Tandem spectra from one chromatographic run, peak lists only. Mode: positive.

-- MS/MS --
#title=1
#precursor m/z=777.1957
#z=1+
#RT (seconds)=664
777.196: 100, 523.138: 58, 371.091: 47, 651.164: 8, 255.065: 5,
641.141: 4, 627.128: 3, 637.146: 2, 238.746: 2, 499.313: 2,
80.024: 2

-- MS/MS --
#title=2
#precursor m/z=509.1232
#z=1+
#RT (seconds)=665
509.123: 100, 255.066: 15, 261.110: 14, 383.094: 12, 384.096: 11,
371.092: 9, 377.677: 7, 120.080: 6

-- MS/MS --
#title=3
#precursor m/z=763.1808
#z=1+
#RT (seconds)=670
763.181: 100, 637.150: 77, 371.091: 33, 509.124: 30, 531.108: 14,
255.065: 11, 383.091: 8, 627.130: 5, 371.141: 3, 748.786: 3,
384.100: 3, 734.771: 2, 619.137: 2, 655.140: 2

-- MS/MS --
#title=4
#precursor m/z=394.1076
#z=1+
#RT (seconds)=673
394.107: 100, 127.038: 10, 105.018: 7, 85.028: 7, 81.006: 3

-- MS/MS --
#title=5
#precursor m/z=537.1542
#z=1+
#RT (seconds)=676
398.115: 100, 269.081: 98, 383.091: 49, 289.180: 6, 121.101: 5,
417.097: 5, 402.109: 3, 109.028: 3, 147.080: 3, 229.122: 3,
177.090: 2, 187.112: 2, 127.038: 2, 221.117: 2, 175.112: 2,
271.170: 2, 289.144: 2, 243.175: 2

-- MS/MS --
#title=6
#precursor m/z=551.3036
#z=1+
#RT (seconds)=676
303.159: 100, 285.148: 31, 303.084: 8, 187.148: 6, 201.163: 5,
161.132: 4, 111.081: 3, 538.839: 3, 203.180: 3, 85.029: 2,
534.838: 2, 169.014: 2, 127.039: 2, 189.164: 2, 544.145: 2,
266.204: 2, 107.086: 2

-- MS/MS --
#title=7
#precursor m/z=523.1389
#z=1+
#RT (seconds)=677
523.140: 100, 269.081: 17, 383.094: 14, 403.084: 12, 384.101: 11,
255.066: 10, 398.117: 9, 479.119: 5, 385.107: 4, 404.140: 3,
357.077: 3, 119.085: 3, 254.303: 3, 387.088: 3, 145.098: 2,
149.095: 2

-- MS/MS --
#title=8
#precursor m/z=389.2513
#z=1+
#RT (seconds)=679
389.251: 100, 267.067: 6, 215.748: 5, 346.850: 5, 85.964: 5

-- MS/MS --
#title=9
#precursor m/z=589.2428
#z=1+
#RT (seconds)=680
197.063: 100, 286.111: 43, 269.084: 39, 253.126: 19, 122.027: 7,
165.091: 7, 127.039: 5, 221.154: 5, 85.028: 4, 159.029: 3,
230.048: 3, 109.028: 2, 212.037: 2

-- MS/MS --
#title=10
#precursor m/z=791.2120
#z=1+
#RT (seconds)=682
285.075: 100, 269.080: 22, 405.097: 7, 255.065: 6, 285.039: 4,
121.027: 3, 711.194: 2, 399.280: 2, 488.058: 2, 392.375: 2,
179.883: 2

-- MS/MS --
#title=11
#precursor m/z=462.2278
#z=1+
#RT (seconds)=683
462.227: 100, 445.201: 11, 293.080: 2, 384.082: 1, 142.037: 1

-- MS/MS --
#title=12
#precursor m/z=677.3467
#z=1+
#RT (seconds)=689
309.221: 100, 179.048: 68, 162.022: 61, 441.244: 16, 109.064: 9,
243.174: 8, 116.017: 7, 445.274: 7, 208.986: 7, 337.255: 6,
652.464: 6, 463.281: 6, 435.032: 6

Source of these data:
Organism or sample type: Sorghum bicolor
Instrument: Orbitrap Fusion
Preparation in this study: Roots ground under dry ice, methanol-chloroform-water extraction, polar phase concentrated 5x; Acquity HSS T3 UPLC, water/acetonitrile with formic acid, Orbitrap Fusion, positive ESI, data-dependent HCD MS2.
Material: root
Method: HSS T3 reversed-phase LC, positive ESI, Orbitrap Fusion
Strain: accession PI56
Title: Sorghum Root Metabolomics
Tags: Sorghum, root, plant
MassIVE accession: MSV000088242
